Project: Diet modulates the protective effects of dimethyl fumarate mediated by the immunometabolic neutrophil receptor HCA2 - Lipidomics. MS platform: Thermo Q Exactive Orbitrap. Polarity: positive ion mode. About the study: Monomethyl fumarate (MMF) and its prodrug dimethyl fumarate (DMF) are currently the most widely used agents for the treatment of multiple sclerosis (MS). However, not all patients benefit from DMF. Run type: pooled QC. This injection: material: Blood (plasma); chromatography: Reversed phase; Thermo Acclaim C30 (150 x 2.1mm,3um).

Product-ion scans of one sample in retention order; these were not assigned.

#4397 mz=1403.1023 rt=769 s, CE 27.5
146.982 = 100 / 600.687 = 14 / 627.530 = 39 / 628.532 = 34 / 751.524 = 29 / 752.509 = 15 / 810.599 = 18 / 892.435 = 13 / 1052.175 = 13 / 1315.486 = 14

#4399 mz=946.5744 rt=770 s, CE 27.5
86.097 = 36 / 91.949 = 63 / 91.955 = 45 / 146.982 = 100 / 228.162 = 24 / 263.289 = 20 / 605.552 = 27 / 627.533 = 59 / 751.524 = 48 / 765.106 = 22

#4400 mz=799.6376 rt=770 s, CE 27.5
86.097 = 4 / 91.948 = 6 / 91.954 = 8 / 184.074 = 100 / 185.078 = 14 / 186.078 = 3 / 241.251 = 2

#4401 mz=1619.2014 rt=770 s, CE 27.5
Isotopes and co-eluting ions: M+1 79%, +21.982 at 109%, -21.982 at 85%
146.982 = 83 / 184.073 = 59 / 506.360 = 32 / 532.473 = 29 / 627.537 = 100 / 722.547 = 31 / 751.525 = 51 / 810.603 = 88 / 924.775 = 41 / 1006.524 = 34

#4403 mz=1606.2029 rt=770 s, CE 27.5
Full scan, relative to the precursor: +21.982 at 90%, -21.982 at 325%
146.982 = 26 / 184.074 = 100 / 185.078 = 7 / 198.089 = 9 / 370.211 = 7 / 574.353 = 8 / 627.536 = 17 / 751.531 = 15 / 810.609 = 26 / 1116.067 = 8

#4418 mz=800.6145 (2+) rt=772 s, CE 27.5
184.074 = 100 / 800.620 = 2

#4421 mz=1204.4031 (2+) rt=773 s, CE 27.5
198.090 = 4 / 467.255 = 5 / 605.552 = 32 / 606.556 = 10 / 627.534 = 100 / 628.537 = 29 / 751.528 = 76 / 752.531 = 22 / 810.601 = 97 / 811.605 = 35

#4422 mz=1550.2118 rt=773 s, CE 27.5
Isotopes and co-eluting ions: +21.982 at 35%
125.000 = 2 / 184.074 = 100 / 185.077 = 6 / 198.089 = 2

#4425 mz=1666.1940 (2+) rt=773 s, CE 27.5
281.098 = 3 / 419.831 = 4 / 605.556 = 12 / 627.534 = 50 / 751.529 = 52 / 810.601 = 100 / 1134.611 = 4 / 1598.205 = 9 / 2027.846 = 6 / 2407.485 = 5

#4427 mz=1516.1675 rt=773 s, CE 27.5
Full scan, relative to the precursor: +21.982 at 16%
125.000 = 5 / 146.983 = 4 / 184.074 = 100 / 202.250 = 2 / 204.605 = 2 / 444.138 = 2 / 491.756 = 3 / 628.536 = 3 / 788.612 = 4

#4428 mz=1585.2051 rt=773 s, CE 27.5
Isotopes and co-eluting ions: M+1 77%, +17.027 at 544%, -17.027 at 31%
146.982 = 28 / 184.074 = 100 / 601.519 = 7 / 605.557 = 10 / 627.535 = 20 / 628.536 = 10 / 722.551 = 10 / 751.528 = 12 / 810.603 = 12 / 1112.653 = 8

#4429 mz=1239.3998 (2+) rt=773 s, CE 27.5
605.554 = 27 / 606.557 = 18 / 627.535 = 85 / 628.538 = 53 / 751.524 = 80 / 752.537 = 41 / 810.601 = 100 / 811.603 = 72 / 812.608 = 13 / 2274.443 = 7

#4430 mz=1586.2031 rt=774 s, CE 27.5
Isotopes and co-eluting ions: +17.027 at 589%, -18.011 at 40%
146.982 = 57 / 184.074 = 100 / 605.556 = 21 / 627.536 = 48 / 628.539 = 14 / 725.515 = 8 / 751.529 = 20 / 752.534 = 15 / 810.592 = 28 / 811.613 = 12

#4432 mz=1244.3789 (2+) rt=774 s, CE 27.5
504.343 = 46 / 605.552 = 37 / 627.535 = 100 / 628.540 = 51 / 751.525 = 46 / 752.524 = 51 / 810.605 = 37 / 811.601 = 50 / 1111.609 = 35 / 1677.168 = 51

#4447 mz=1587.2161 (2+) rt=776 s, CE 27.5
504.348 = 28 / 605.551 = 23 / 627.533 = 77 / 628.537 = 31 / 751.527 = 63 / 752.533 = 28 / 788.618 = 40 / 789.624 = 17 / 810.601 = 100 / 811.606 = 46

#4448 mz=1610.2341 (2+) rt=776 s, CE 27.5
605.554 = 20 / 627.534 = 76 / 650.587 = 59 / 651.591 = 12 / 751.527 = 62 / 774.581 = 53 / 775.588 = 16 / 810.599 = 100 / 811.602 = 25 / 833.653 = 40

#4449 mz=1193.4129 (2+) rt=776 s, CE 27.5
184.074 = 100 / 204.087 = 9 / 605.555 = 11 / 627.535 = 28 / 628.539 = 8 / 648.629 = 15 / 751.530 = 21 / 788.619 = 14 / 810.604 = 30 / 811.609 = 10

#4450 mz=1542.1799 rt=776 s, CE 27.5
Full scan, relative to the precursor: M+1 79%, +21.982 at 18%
125.001 = 4 / 184.074 = 100 / 788.608 = 3

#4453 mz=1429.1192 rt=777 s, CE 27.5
146.982 = 100 / 507.088 = 13 / 605.556 = 15 / 606.558 = 25 / 627.538 = 52 / 628.535 = 40 / 751.522 = 37 / 752.525 = 34 / 810.597 = 12 / 811.596 = 18

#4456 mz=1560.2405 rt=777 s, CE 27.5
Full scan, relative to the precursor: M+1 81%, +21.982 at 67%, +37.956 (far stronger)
184.074 = 100 / 350.506 = 3 / 837.065 = 4 / 865.568 = 4 / 961.567 = 5 / 1548.947 = 5

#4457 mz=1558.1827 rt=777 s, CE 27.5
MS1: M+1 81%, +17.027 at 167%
163.474 = 4 / 184.074 = 100 / 193.327 = 4 / 202.053 = 5 / 285.565 = 5 / 337.119 = 6 / 363.702 = 5 / 400.385 = 6 / 444.087 = 6 / 856.749 = 7

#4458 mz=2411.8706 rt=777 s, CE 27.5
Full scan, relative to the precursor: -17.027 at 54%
184.073 = 42 / 605.557 = 41 / 627.534 = 92 / 628.538 = 49 / 650.585 = 81 / 751.534 = 80 / 774.579 = 48 / 810.601 = 100 / 811.606 = 73 / 833.646 = 36

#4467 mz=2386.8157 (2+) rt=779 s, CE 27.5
605.552 = 7 / 627.535 = 43 / 628.540 = 9 / 751.527 = 45 / 752.535 = 11 / 802.644 = 2 / 810.601 = 100 / 811.604 = 24 / 1598.215 = 10 / 1599.199 = 5

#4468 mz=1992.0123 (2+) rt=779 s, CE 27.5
605.552 = 18 / 627.535 = 64 / 628.538 = 16 / 751.527 = 65 / 752.530 = 19 / 810.601 = 100 / 811.604 = 33 / 812.607 = 5 / 1598.208 = 7 / 1599.205 = 6

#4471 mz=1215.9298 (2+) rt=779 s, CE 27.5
605.553 = 25 / 627.534 = 74 / 650.587 = 100 / 651.594 = 30 / 751.526 = 59 / 774.579 = 85 / 775.586 = 26 / 810.601 = 82 / 811.602 = 27 / 833.654 = 40

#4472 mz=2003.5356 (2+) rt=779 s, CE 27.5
605.552 = 17 / 627.535 = 50 / 628.534 = 14 / 650.588 = 24 / 751.527 = 50 / 752.528 = 14 / 774.579 = 26 / 810.601 = 100 / 811.604 = 28 / 833.654 = 22

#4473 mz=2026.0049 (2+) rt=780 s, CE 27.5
605.554 = 15 / 627.534 = 51 / 628.539 = 15 / 751.527 = 44 / 752.532 = 13 / 810.602 = 100 / 811.607 = 31 / 812.611 = 5 / 1598.214 = 8 / 1599.204 = 6

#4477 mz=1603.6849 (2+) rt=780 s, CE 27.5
504.346 = 100 / 506.366 = 54 / 788.623 = 61 / 789.624 = 47 / 810.608 = 52 / 814.630 = 46 / 815.641 = 47 / 842.541 = 43 / 1209.398 = 69 / 1603.700 = 75

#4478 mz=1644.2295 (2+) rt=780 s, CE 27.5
605.556 = 17 / 627.533 = 53 / 650.586 = 57 / 751.527 = 60 / 752.530 = 12 / 774.579 = 66 / 775.582 = 8 / 810.601 = 100 / 811.604 = 24 / 833.651 = 41

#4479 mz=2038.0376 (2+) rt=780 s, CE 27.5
605.553 = 13 / 627.536 = 41 / 628.538 = 13 / 650.588 = 21 / 751.525 = 41 / 774.584 = 23 / 810.601 = 100 / 811.596 = 28 / 833.655 = 23 / 1598.216 = 11

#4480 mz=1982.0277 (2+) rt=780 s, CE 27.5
605.551 = 13 / 627.536 = 44 / 628.541 = 11 / 650.589 = 8 / 751.526 = 56 / 752.531 = 23 / 788.616 = 42 / 810.602 = 100 / 811.613 = 34 / 1933.316 = 8

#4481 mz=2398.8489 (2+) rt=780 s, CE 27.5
627.533 = 52 / 628.541 = 13 / 650.589 = 18 / 751.524 = 65 / 752.534 = 26 / 774.581 = 14 / 810.602 = 100 / 811.603 = 32 / 833.655 = 30 / 1598.222 = 20

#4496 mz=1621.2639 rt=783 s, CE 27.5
146.982 = 38 / 627.535 = 34 / 628.534 = 16 / 650.586 = 100 / 651.594 = 62 / 751.529 = 23 / 774.579 = 56 / 775.582 = 40 / 810.599 = 25 / 833.652 = 21

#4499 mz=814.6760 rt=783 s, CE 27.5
86.097 = 4 / 184.074 = 100 / 185.078 = 4 / 186.078 = 3

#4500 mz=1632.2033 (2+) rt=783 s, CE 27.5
605.554 = 16 / 606.559 = 6 / 627.535 = 62 / 628.537 = 25 / 629.542 = 6 / 751.529 = 56 / 752.531 = 23 / 810.601 = 100 / 811.606 = 48 / 812.612 = 7

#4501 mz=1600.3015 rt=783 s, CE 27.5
146.982 = 57 / 184.074 = 100 / 606.555 = 16 / 627.534 = 44 / 628.538 = 48 / 629.541 = 16 / 751.527 = 23 / 752.531 = 26 / 810.603 = 21 / 811.604 = 30

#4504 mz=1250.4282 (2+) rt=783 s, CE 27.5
605.554 = 24 / 627.535 = 60 / 650.588 = 83 / 651.594 = 20 / 751.528 = 59 / 774.578 = 62 / 775.588 = 21 / 810.600 = 100 / 811.605 = 28 / 833.653 = 52

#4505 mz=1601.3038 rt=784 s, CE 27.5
146.982 = 32 / 184.074 = 100 / 627.534 = 15 / 628.538 = 23 / 629.539 = 14 / 751.533 = 10 / 752.532 = 11 / 753.535 = 11 / 811.604 = 14 / 812.607 = 11

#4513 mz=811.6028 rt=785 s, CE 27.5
86.097 = 9 / 146.982 = 19 / 184.074 = 100 / 606.555 = 3 / 628.538 = 6

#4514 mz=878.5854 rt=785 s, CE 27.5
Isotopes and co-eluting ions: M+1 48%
86.097 = 32 / 91.949 = 6 / 91.956 = 2 / 95.086 = 2 / 146.982 = 100 / 467.254 = 4 / 605.552 = 26 / 627.535 = 70 / 751.528 = 35 / 810.601 = 29

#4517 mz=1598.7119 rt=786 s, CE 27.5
146.982 = 61 / 184.074 = 7 / 198.089 = 8 / 467.254 = 5 / 605.552 = 37 / 627.534 = 100 / 628.538 = 5 / 751.527 = 64 / 810.601 = 61 / 811.607 = 4

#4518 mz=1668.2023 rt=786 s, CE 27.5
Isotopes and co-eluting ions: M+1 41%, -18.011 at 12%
146.982 = 87 / 198.089 = 28 / 605.555 = 37 / 606.556 = 35 / 627.535 = 100 / 628.537 = 73 / 751.530 = 65 / 752.525 = 58 / 810.604 = 89 / 811.607 = 86

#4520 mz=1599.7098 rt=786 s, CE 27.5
146.982 = 100 / 184.074 = 76 / 605.553 = 33 / 606.555 = 24 / 627.534 = 94 / 628.538 = 69 / 751.527 = 57 / 752.531 = 51 / 810.600 = 51 / 811.605 = 45

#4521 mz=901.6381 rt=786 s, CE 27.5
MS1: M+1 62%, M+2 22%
76.880 = 4 / 86.097 = 21 / 91.952 = 19 / 139.990 = 4 / 146.982 = 18 / 498.209 = 4 / 650.588 = 100 / 774.581 = 49 / 825.199 = 4 / 833.647 = 13

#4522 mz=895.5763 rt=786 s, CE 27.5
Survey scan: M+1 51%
86.097 = 34 / 91.950 = 40 / 93.884 = 7 / 100.984 = 7 / 146.982 = 100 / 445.945 = 7 / 605.550 = 36 / 627.533 = 83 / 751.529 = 35 / 810.599 = 34

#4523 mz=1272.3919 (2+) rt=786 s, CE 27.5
605.555 = 21 / 627.535 = 54 / 628.538 = 13 / 751.524 = 64 / 752.531 = 15 / 810.601 = 100 / 811.602 = 30 / 909.284 = 7 / 1545.840 = 7 / 1865.259 = 8

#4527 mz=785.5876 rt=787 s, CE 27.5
86.097 = 6 / 146.982 = 6 / 184.074 = 100

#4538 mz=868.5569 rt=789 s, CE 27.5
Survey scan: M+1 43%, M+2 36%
86.097 = 29 / 91.952 = 26 / 146.982 = 100 / 184.073 = 9 / 535.628 = 6 / 605.550 = 29 / 627.533 = 59 / 634.023 = 8 / 751.522 = 38 / 810.605 = 30

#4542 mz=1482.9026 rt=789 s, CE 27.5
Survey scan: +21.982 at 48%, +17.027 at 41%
126.055 = 30 / 138.055 = 24 / 146.982 = 34 / 186.077 = 57 / 204.087 = 100 / 262.253 = 97 / 575.945 = 22 / 627.543 = 29 / 630.609 = 25 / 928.420 = 24

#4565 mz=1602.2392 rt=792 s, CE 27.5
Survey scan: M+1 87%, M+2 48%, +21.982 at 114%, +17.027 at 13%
125.000 = 2 / 146.982 = 6 / 184.074 = 100 / 246.385 = 3 / 322.791 = 2 / 627.532 = 4 / 1118.751 = 4 / 1353.483 = 3

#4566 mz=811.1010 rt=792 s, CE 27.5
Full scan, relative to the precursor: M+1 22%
83.086 = 2 / 86.097 = 32 / 91.952 = 6 / 95.086 = 3 / 146.982 = 100 / 184.074 = 23 / 467.255 = 4 / 605.552 = 19 / 627.534 = 40 / 751.525 = 10

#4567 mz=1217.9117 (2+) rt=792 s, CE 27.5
605.554 = 27 / 627.533 = 97 / 628.539 = 26 / 653.549 = 45 / 654.554 = 19 / 751.530 = 47 / 777.538 = 19 / 810.596 = 100 / 811.607 = 34 / 836.622 = 36

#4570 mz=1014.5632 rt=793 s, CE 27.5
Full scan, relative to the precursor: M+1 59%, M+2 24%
86.097 = 30 / 91.952 = 65 / 104.923 = 13 / 126.938 = 13 / 146.982 = 80 / 510.095 = 17 / 605.548 = 33 / 627.535 = 86 / 751.528 = 78 / 810.598 = 100

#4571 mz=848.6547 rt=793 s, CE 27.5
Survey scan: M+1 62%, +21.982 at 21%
86.097 = 12 / 91.952 = 9 / 146.982 = 13 / 167.950 = 3 / 184.074 = 100 / 343.243 = 2 / 665.555 = 11

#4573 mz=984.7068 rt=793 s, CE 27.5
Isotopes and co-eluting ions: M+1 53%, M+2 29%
91.951 = 86 / 95.085 = 19 / 122.952 = 18 / 146.982 = 20 / 219.176 = 30 / 272.159 = 19 / 347.953 = 15 / 625.523 = 100 / 724.111 = 16 / 771.418 = 18

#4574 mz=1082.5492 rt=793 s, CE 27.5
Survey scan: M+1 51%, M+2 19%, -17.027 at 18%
85.064 = 18 / 91.954 = 63 / 102.031 = 21 / 146.982 = 83 / 303.722 = 20 / 627.529 = 60 / 751.522 = 54 / 810.603 = 100 / 970.420 = 24

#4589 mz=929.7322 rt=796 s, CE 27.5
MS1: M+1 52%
86.097 = 22 / 91.949 = 16 / 146.983 = 27 / 188.792 = 9 / 219.175 = 24 / 228.179 = 9 / 570.549 = 100 / 678.552 = 41 / 799.313 = 9 / 802.540 = 13

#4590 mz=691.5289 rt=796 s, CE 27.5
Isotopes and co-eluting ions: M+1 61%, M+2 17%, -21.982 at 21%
91.951 = 46 / 138.853 = 14 / 179.115 = 14 / 207.198 = 16 / 251.032 = 19 / 691.528 = 100

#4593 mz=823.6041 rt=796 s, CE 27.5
86.097 = 5 / 91.951 = 4 / 184.074 = 100 / 185.078 = 11

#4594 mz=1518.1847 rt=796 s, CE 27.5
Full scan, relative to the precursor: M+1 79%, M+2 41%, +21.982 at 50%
116.727 = 8 / 146.982 = 9 / 147.354 = 9 / 167.750 = 8 / 184.074 = 100 / 515.880 = 11 / 517.095 = 9 / 628.523 = 10 / 750.680 = 9 / 904.379 = 11

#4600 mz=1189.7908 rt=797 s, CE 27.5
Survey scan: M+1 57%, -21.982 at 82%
86.055 = 15 / 91.948 = 34 / 91.954 = 72 / 132.950 = 17 / 146.982 = 27 / 158.962 = 19 / 455.780 = 18 / 470.826 = 16 / 1189.790 = 100

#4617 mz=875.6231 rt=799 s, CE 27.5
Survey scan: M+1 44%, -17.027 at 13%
86.097 = 20 / 91.953 = 25 / 146.982 = 17 / 156.134 = 5 / 184.075 = 8 / 468.450 = 6 / 624.572 = 100 / 737.909 = 6 / 748.565 = 57 / 807.632 = 13

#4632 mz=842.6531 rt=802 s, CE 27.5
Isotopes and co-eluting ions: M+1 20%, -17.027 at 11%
69.922 = 3 / 86.097 = 3 / 91.951 = 15 / 184.074 = 100 / 185.078 = 18 / 186.080 = 10 / 319.841 = 3 / 495.013 = 4 / 610.389 = 4 / 774.535 = 5

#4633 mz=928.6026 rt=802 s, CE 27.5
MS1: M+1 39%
86.097 = 33 / 91.950 = 24 / 146.982 = 38 / 228.767 = 10 / 640.660 = 10 / 677.548 = 100 / 801.541 = 27 / 818.854 = 10 / 860.612 = 19 / 866.069 = 14

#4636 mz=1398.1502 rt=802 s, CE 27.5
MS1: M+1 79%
118.925 = 5 / 146.982 = 100 / 249.123 = 5 / 269.094 = 6 / 361.926 = 6 / 605.550 = 33 / 627.535 = 85 / 751.530 = 46 / 810.598 = 42

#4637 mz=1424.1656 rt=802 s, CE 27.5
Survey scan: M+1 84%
146.982 = 100 / 241.776 = 10 / 475.043 = 9 / 631.564 = 40 / 634.926 = 10 / 653.547 = 99 / 777.535 = 40 / 836.609 = 26 / 871.952 = 10 / 1144.328 = 11

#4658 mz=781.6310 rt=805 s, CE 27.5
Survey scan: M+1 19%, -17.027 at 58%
86.097 = 9 / 91.952 = 19 / 146.982 = 9 / 184.074 = 100 / 185.077 = 10 / 284.022 = 3 / 307.098 = 3 / 380.471 = 4 / 523.985 = 4 / 781.633 = 4

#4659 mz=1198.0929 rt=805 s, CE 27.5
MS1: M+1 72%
91.948 = 3 / 91.954 = 3 / 609.533 = 5 / 610.542 = 100 / 611.538 = 4 / 1177.169 = 2

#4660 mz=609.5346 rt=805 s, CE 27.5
53.036 = 3 / 91.952 = 15 / 157.118 = 4 / 314.160 = 4 / 609.536 = 100

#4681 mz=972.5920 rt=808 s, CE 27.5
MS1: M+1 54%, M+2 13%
86.097 = 49 / 91.951 = 69 / 146.982 = 85 / 306.084 = 23 / 613.510 = 24 / 630.320 = 23 / 631.567 = 34 / 653.548 = 100 / 777.540 = 44 / 836.611 = 28

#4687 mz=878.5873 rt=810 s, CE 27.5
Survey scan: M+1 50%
86.097 = 42 / 91.949 = 6 / 91.955 = 8 / 146.982 = 100 / 184.074 = 7 / 467.258 = 5 / 605.550 = 28 / 627.534 = 85 / 751.527 = 43 / 810.596 = 32

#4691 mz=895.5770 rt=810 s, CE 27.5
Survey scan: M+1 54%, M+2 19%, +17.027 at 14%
86.097 = 32 / 91.938 = 18 / 91.947 = 37 / 91.954 = 63 / 146.852 = 17 / 146.982 = 100 / 198.879 = 19 / 315.854 = 18 / 627.526 = 36 / 810.597 = 22

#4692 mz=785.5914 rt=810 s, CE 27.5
86.097 = 4 / 184.074 = 100

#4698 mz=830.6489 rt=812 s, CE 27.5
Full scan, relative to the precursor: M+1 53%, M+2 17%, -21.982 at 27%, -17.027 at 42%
59.917 = 1 / 59.920 = 1 / 84.887 = 1 / 91.953 = 3 / 106.144 = 1 / 184.075 = 2 / 235.007 = 1 / 830.651 = 100

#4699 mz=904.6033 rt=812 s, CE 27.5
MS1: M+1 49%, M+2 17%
86.097 = 34 / 91.950 = 14 / 146.982 = 100 / 182.069 = 4 / 327.213 = 4 / 631.568 = 31 / 653.550 = 90 / 777.542 = 41 / 836.617 = 28 / 842.649 = 4

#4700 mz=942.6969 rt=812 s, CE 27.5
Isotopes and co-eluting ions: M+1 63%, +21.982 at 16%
91.953 = 100 / 94.912 = 24 / 203.180 = 31 / 219.176 = 72 / 248.825 = 26 / 334.025 = 27 / 361.274 = 95 / 364.262 = 65 / 667.744 = 24 / 677.701 = 29

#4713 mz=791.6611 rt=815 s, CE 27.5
86.097 = 4 / 91.950 = 10 / 184.074 = 100 / 185.077 = 37 / 186.078 = 24 / 187.082 = 3 / 262.254 = 13 / 263.259 = 9 / 264.269 = 25 / 265.272 = 14

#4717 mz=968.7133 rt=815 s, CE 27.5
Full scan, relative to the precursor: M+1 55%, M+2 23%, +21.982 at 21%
81.070 = 33 / 91.948 = 58 / 91.954 = 100 / 219.175 = 60 / 361.274 = 91 / 372.106 = 36 / 496.296 = 31 / 666.893 = 31 / 677.366 = 38

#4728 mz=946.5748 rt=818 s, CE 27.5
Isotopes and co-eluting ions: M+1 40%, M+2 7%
86.097 = 23 / 91.953 = 84 / 146.982 = 100 / 206.121 = 22 / 405.378 = 24 / 420.731 = 27 / 447.163 = 22 / 455.086 = 25 / 627.535 = 71 / 751.516 = 34

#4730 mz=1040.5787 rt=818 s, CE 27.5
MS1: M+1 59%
86.097 = 31 / 91.953 = 72 / 146.982 = 59 / 400.483 = 22 / 454.662 = 19 / 653.546 = 100 / 656.534 = 19 / 777.539 = 56 / 836.609 = 67 / 840.603 = 24

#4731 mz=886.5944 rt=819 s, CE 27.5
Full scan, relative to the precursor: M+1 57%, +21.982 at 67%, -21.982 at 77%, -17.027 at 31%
76.056 = 13 / 91.950 = 57 / 97.071 = 13 / 120.967 = 18 / 222.014 = 100 / 420.078 = 15 / 873.045 = 20

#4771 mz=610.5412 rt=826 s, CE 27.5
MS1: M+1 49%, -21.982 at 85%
91.948 = 22 / 91.953 = 28 / 110.931 = 11 / 610.543 = 100

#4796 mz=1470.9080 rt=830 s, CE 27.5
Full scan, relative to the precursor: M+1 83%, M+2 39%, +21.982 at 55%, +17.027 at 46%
126.055 = 26 / 138.055 = 22 / 144.066 = 24 / 168.066 = 11 / 186.077 = 58 / 204.087 = 100 / 264.269 = 78 / 282.280 = 9 / 290.088 = 17 / 618.620 = 15

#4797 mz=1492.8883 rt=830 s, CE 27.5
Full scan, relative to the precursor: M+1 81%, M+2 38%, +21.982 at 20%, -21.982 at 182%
982.719 = 8 / 1185.801 = 100 / 1448.906 = 4

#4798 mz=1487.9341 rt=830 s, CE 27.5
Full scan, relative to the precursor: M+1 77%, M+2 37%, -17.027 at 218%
126.055 = 23 / 138.055 = 18 / 144.066 = 17 / 168.067 = 7 / 186.077 = 45 / 204.087 = 100 / 264.269 = 60 / 290.088 = 14 / 600.608 = 6 / 618.621 = 15

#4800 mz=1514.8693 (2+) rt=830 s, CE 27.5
352.063 = 12 / 739.127 = 5 / 842.621 = 6 / 978.540 = 6 / 1091.650 = 6 / 1185.799 = 100 / 1293.783 = 11 / 1496.853 = 18 / 1514.874 = 34 / 1802.138 = 7

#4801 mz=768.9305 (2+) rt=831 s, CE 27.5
132.988 = 10 / 184.074 = 42 / 352.063 = 82 / 709.511 = 6 / 768.930 = 13 / 982.711 = 12 / 1185.804 = 100 / 1186.782 = 14 / 1191.965 = 6 / 1514.835 = 13

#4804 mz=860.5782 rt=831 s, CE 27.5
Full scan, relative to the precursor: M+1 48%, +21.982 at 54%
86.097 = 14 / 91.948 = 21 / 91.954 = 30 / 120.967 = 21 / 134.000 = 12 / 146.983 = 26 / 219.023 = 13 / 222.015 = 100 / 393.763 = 12 / 677.549 = 18

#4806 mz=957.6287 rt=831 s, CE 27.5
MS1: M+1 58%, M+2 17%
86.097 = 18 / 91.949 = 71 / 165.860 = 20 / 310.734 = 18 / 376.075 = 18 / 428.089 = 20 / 601.823 = 22 / 638.586 = 100 / 762.578 = 57 / 846.304 = 21

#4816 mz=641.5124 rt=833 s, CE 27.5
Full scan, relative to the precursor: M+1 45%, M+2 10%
51.046 = 12 / 57.070 = 23 / 71.086 = 24 / 91.949 = 33 / 91.954 = 29 / 99.023 = 14 / 295.856 = 14 / 414.229 = 14 / 641.513 = 100

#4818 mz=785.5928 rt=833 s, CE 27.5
86.097 = 4 / 91.951 = 4 / 184.074 = 100

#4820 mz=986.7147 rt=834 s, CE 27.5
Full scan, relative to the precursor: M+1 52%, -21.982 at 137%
76.065 = 14 / 84.935 = 15 / 91.949 = 47 / 91.955 = 33 / 101.900 = 16 / 350.280 = 19 / 606.536 = 20 / 927.821 = 17 / 986.716 = 100

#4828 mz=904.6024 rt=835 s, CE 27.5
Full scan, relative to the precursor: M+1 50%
86.097 = 41 / 91.950 = 32 / 146.982 = 94 / 383.319 = 9 / 449.849 = 8 / 566.560 = 9 / 631.569 = 29 / 653.550 = 100 / 777.538 = 48 / 836.616 = 37

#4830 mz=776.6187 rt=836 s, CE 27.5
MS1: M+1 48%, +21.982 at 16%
86.097 = 3 / 91.950 = 3 / 184.074 = 100

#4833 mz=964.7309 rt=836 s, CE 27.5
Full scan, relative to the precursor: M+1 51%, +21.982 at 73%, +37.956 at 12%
91.953 = 100 / 146.022 = 29 / 530.684 = 26 / 622.612 = 93

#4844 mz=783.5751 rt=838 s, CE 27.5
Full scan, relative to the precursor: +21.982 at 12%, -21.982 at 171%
69.978 = 4 / 86.097 = 9 / 91.951 = 7 / 146.983 = 9 / 166.966 = 5 / 166.980 = 4 / 174.858 = 4 / 184.074 = 100 / 185.077 = 13 / 223.113 = 5

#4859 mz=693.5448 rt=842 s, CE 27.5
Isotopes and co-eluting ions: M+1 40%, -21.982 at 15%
65.908 = 5 / 67.942 = 5 / 75.029 = 5 / 77.087 = 6 / 91.950 = 22 / 119.116 = 6 / 225.990 = 6 / 339.290 = 7 / 408.052 = 7 / 693.544 = 100

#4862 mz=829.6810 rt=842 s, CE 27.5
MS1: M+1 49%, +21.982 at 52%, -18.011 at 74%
86.097 = 6 / 91.949 = 3 / 91.955 = 3 / 184.074 = 100 / 185.077 = 3

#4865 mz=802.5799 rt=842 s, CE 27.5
86.097 = 4 / 184.074 = 100

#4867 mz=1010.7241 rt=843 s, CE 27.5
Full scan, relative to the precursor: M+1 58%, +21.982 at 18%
91.054 = 11 / 91.952 = 32 / 125.072 = 11 / 219.175 = 39 / 651.536 = 100 / 943.671 = 15

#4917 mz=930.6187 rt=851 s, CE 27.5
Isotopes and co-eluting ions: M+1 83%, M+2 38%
86.097 = 45 / 91.950 = 64 / 146.982 = 89 / 246.237 = 19 / 657.586 = 20 / 679.567 = 100 / 803.558 = 45 / 848.543 = 33 / 862.626 = 23 / 882.830 = 20

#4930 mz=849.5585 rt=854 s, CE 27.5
86.096 = 4 / 91.952 = 2 / 184.074 = 100 / 185.077 = 12 / 849.556 = 3

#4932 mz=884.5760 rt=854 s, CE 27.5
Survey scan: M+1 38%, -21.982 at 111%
91.948 = 21 / 91.954 = 45 / 235.764 = 14 / 243.996 = 24 / 756.056 = 15 / 774.874 = 14 / 884.573 = 100

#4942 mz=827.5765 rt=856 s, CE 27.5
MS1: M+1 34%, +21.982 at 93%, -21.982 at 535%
91.952 = 34 / 120.967 = 19 / 164.008 = 12 / 184.074 = 100 / 185.078 = 18 / 323.690 = 8 / 686.558 = 15 / 779.519 = 8

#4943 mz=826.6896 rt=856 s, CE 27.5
86.097 = 5 / 91.950 = 10 / 120.967 = 7 / 146.982 = 12 / 164.009 = 6 / 184.074 = 100 / 185.078 = 12 / 335.333 = 4 / 685.556 = 6 / 783.530 = 5

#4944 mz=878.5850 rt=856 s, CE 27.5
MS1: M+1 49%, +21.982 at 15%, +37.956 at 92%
86.097 = 20 / 91.950 = 26 / 146.982 = 37 / 184.074 = 100 / 446.142 = 7 / 458.103 = 7 / 605.551 = 14 / 627.533 = 25 / 668.954 = 6 / 810.599 = 10

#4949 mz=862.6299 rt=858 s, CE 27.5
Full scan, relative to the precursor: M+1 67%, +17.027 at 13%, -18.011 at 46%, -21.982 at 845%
86.097 = 38 / 91.950 = 32 / 120.967 = 20 / 146.982 = 86 / 184.074 = 11 / 222.014 = 100 / 229.228 = 8 / 657.586 = 18 / 679.565 = 85 / 791.840 = 8

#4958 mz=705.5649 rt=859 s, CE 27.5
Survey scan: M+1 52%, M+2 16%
91.947 = 29 / 91.953 = 100 / 101.914 = 32 / 143.166 = 28 / 338.214 = 29 / 353.140 = 31 / 505.386 = 33 / 569.953 = 32 / 570.044 = 31 / 705.565 = 100

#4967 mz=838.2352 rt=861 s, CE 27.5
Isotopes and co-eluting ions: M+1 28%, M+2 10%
86.097 = 13 / 91.058 = 15 / 91.948 = 22 / 91.954 = 19 / 146.982 = 12 / 184.074 = 100 / 234.115 = 10 / 242.800 = 10 / 357.068 = 13 / 518.682 = 10

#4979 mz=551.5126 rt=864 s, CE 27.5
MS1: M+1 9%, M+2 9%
57.070 = 100 / 71.086 = 78 / 83.086 = 55 / 85.101 = 66 / 91.949 = 74 / 91.955 = 62 / 95.086 = 83 / 107.050 = 46 / 108.053 = 52 / 109.102 = 57

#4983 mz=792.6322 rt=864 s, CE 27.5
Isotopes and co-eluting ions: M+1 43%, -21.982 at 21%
91.951 = 29 / 109.102 = 7 / 184.074 = 100 / 217.166 = 8 / 357.239 = 8 / 516.046 = 8 / 781.979 = 10 / 792.636 = 80

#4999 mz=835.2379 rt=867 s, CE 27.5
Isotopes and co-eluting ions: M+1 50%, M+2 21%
91.058 = 49 / 91.954 = 47 / 146.982 = 24 / 167.055 = 24 / 184.074 = 100 / 299.062 = 45 / 300.062 = 24 / 356.071 = 30 / 357.069 = 36 / 652.602 = 34

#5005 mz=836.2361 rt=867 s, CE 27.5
86.097 = 21 / 91.950 = 35 / 146.982 = 25 / 179.099 = 12 / 184.074 = 100 / 532.683 = 12 / 595.094 = 12 / 652.605 = 25

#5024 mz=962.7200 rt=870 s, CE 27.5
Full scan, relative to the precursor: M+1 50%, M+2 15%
91.953 = 63 / 112.074 = 11 / 122.864 = 15 / 219.175 = 27 / 255.124 = 12 / 328.307 = 11 / 348.177 = 13 / 603.537 = 100 / 826.564 = 52

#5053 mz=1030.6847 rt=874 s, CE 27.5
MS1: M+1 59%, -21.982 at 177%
91.948 = 34 / 91.954 = 44 / 386.147 = 48 / 463.220 = 25 / 754.680 = 23 / 769.478 = 27 / 812.521 = 33 / 858.560 = 28 / 913.980 = 24 / 1030.686 = 100

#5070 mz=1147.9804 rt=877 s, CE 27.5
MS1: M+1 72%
91.953 = 95 / 92.054 = 12 / 113.153 = 12 / 154.167 = 13 / 382.080 = 14 / 617.513 = 100 / 696.864 = 15 / 735.412 = 16 / 883.398 = 14

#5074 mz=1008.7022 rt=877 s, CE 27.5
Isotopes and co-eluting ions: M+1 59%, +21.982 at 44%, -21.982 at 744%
91.951 = 62 / 120.967 = 19 / 164.009 = 21 / 375.377 = 14 / 477.209 = 17 / 649.519 = 100 / 747.497 = 27

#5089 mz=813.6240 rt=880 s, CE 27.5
86.097 = 4 / 184.074 = 100
